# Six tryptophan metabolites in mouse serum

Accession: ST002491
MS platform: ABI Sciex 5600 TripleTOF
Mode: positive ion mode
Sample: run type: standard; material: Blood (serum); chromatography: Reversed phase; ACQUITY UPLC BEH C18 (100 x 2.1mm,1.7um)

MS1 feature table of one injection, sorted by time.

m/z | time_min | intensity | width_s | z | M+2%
332.094 | 0.17 | 5.5e1 | 10 | - | -
327.078 | 0.17 | 4.5e1 | 44 | - | -
256.077 | 0.22 | 1.1e2 | 13 | - | -
253.178 | 0.22 | 8.1e1 | 31 | - | -
144.958 | 0.22 | 4.5e1 | 34 | - | -
129.934 | 0.26 | 4.7e1 | 49 | - | -
148.975 | 0.30 | 3.3e1 | 36 | - | -
311.877 | 0.35 | 5.6e1 | 26 | - | -
135.925 | 0.35 | 4.9e1 | 23 | - | -
293.857 | 0.39 | 1.9e2 | 18 | - | -
141.935 | 0.39 | 1.2e2 | 26 | - | -
353.833 | 0.39 | 1.1e2 | 21 | - | -
226.950 | 0.39 | 9.5e1 | 36 | - | -
149.907 | 0.39 | 8.9e1 | 18 | - | -
332.277 | 0.39 | 8.6e1 | 21 | - | -
184.058 | 0.39 | 6.9e1 | 39 | - | -
174.954 | 0.39 | 5.9e1 | 26 | - | -
307.861 | 0.43 | 1.7e2 | 16 | - | -
234.944 | 0.43 | 1.6e2 | 8 | - | -
336.126 | 0.43 | 1.3e2 | 10 | - | -
183.075 | 0.43 | 1.1e2 | 10 | - | -
286.833 | 0.43 | 1.0e2 | 28 | - | -
312.835 | 0.43 | 6.7e1 | 18 | - | -
191.939 | 0.48 | 1.9e2 | 57 | - | -
310.847 | 0.48 | 1.7e2 | 21 | - | -
126.962 | 0.48 | 1.4e2 | 16 | - | -
259.890 | 0.48 | 1.4e2 | 13 | - | -
335.829 | 0.48 | 1.4e2 | 23 | - | -
295.853 | 0.48 | 1.2e2 | 21 | - | -
353.871 | 0.48 | 1.2e2 | 28 | - | -
256.889 | 0.48 | 1.0e2 | 10 | - | -
90.945 | 0.48 | 9.5e1 | 16 | - | -
337.834 | 0.48 | 8.6e1 | 26 | - | -
247.892 | 0.48 | 8.6e1 | 23 | - | -
375.851 | 0.48 | 3.8e1 | 26 | - | -
412.760 | 0.52 | 7.0e1 | 18 | - | -
343.837 | 0.52 | 5.4e1 | 36 | - | -
74.060 | 0.52 | 3.9e1 | 60 | - | -
334.872 | 0.52 | 3.6e1 | 26 | - | -
284.833 | 0.56 | 6.4e1 | 26 | - | -
196.915 | 0.56 | 5.5e1 | 28 | - | -
69.015 | 0.56 | 5.0e1 | 26 | - | -
363.074 | 0.56 | 4.7e1 | 34 | - | -
177.914 | 0.56 | 3.5e1 | 18 | - | -
298.240 | 0.56 | 3.3e1 | 16 | - | -
134.080 | 0.61 | 5.1e1 | 23 | - | -
132.930 | 0.61 | 3.9e1 | 16 | - | -
99.043 | 0.61 | 3.9e1 | 39 | - | -
75.044 | 0.65 | 1.1e2 | 34 | - | -
332.281 | 0.65 | 8.6e1 | 23 | - | -
157.967 | 0.65 | 7.0e1 | 21 | - | -
179.106 | 0.65 | 6.1e1 | 13 | - | -
159.147 | 0.65 | 3.7e1 | 28 | - | -
330.842 | 0.69 | 6.5e1 | 18 | - | -
285.276 | 0.69 | 6.1e1 | 26 | - | -
398.760 | 0.74 | 1.6e2 | 18 | - | -
400.756 | 0.74 | 1.2e2 | 21 | - | -
341.093 | 0.74 | 8.7e1 | 44 | - | -
372.100 | 0.74 | 7.1e1 | 13 | - | -
373.221 | 0.74 | 5.5e1 | 26 | - | -
333.814 | 0.78 | 5.8e1 | 23 | - | -
263.900 | 0.78 | 4.9e1 | 62 | - | -
69.044 | 0.78 | 4.8e1 | 57 | - | -
161.969 | 0.78 | 2.7e1 | 23 | - | -
114.110 | 0.78 | 2.6e1 | 26 | - | -
293.852 | 0.82 | 1.4e2 | 36 | - | -
253.836 | 0.82 | 1.0e2 | 39 | - | -
361.235 | 0.82 | 8.1e1 | 65 | - | -
412.766 | 0.82 | 5.7e1 | 26 | - | -
69.012 | 0.82 | 5.5e1 | 18 | - | -
287.888 | 0.82 | 5.0e1 | 31 | - | -
155.002 | 0.82 | 4.7e1 | 54 | - | -
225.913 | 0.82 | 4.6e1 | 21 | - | -
94.965 | 0.82 | 3.7e1 | 31 | - | -
84.959 | 0.87 | 7.5e2 | 10 | - | -
110.008 | 0.87 | 2.9e2 | 10 | 1 | 17
230.889 | 0.87 | 1.9e2 | 10 | - | -
56.964 | 0.87 | 1.9e2 | 10 | - | -
219.896 | 0.87 | 1.6e2 | 18 | - | -
125.986 | 0.87 | 1.3e2 | 10 | - | -
161.012 | 0.87 | 1.3e2 | 10 | - | -
279.863 | 0.87 | 1.2e2 | 10 | - | -
453.784 | 0.87 | 1.1e2 | 18 | - | -
247.893 | 0.87 | 1.0e2 | 39 | - | -
61.008 | 0.87 | 8.2e1 | 18 | - | -
201.885 | 0.87 | 7.3e1 | 18 | - | -
273.890 | 0.87 | 6.8e1 | 21 | - | -
145.049 | 0.87 | 6.0e1 | 31 | - | -
235.168 | 0.87 | 5.0e1 | 41 | - | -
156.042 | 0.91 | 2.1e2 | 13 | 1 | -
315.840 | 0.91 | 8.8e1 | 31 | - | -
373.100 | 0.99 | 9.1e1 | 31 | - | -
272.881 | 0.99 | 5.9e1 | 16 | - | -
171.100 | 0.99 | 5.5e1 | 39 | - | -
64.004 | 0.99 | 3.8e1 | 31 | - | -
77.342 | 0.99 | 3.0e1 | 41 | - | -
193.922 | 1.04 | 1.8e2 | 21 | - | -
245.893 | 1.04 | 1.7e2 | 21 | - | -
285.278 | 1.04 | 1.1e2 | 62 | - | -
137.963 | 1.04 | 8.0e1 | 65 | - | -
